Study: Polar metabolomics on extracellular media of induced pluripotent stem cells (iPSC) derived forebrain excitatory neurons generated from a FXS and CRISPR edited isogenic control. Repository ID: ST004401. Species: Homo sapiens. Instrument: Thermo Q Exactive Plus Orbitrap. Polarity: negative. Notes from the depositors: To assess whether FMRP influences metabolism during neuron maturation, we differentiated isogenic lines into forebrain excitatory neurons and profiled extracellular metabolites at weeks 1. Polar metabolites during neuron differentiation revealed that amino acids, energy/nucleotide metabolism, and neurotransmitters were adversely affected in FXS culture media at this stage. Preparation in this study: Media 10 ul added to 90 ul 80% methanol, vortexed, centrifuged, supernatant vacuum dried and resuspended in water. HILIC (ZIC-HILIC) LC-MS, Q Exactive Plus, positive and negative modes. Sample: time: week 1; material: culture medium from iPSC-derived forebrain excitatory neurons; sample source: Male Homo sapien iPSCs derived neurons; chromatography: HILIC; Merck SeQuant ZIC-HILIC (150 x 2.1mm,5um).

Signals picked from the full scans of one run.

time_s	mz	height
203	174.030	5.9e4
203	99.055	5.6e4
203	112.003	5.3e4
203	85.039	4.7e4
203	175.098	4.4e4
203	211.062	3.9e4
203	229.120	3.7e4
203	220.101	3.4e4
203	317.127	3.1e4
205	179.057	1.3e5
205	153.030	1.1e5
205	106.036	9.4e4
205	72.992	8.2e4
205	199.098	6.3e4
205	126.055	5.7e4
205	208.062	5.5e4
205	113.023	4.8e4
205	245.115	4.7e4
205	139.061	4.6e4
205	224.068	3.1e4
206	174.086	6.4e4
206	246.063	2.9e4
209	191.057	2.5e5
209	135.019	1.9e5
209	136.014	1.2e5
209	141.066	9.0e4
209	93.019	8.1e4
209	216.052	8.0e4
209	249.089	7.9e4
209	148.070	7.6e4
209	163.070	6.6e4
209	107.060	6.5e4
209	124.059	6.4e4
209	256.084	6.2e4
209	171.030	6.0e4
209	163.050	5.7e4
209	107.039	5.6e4
209	103.029	5.2e4
209	265.121	5.2e4
209	285.111	5.2e4
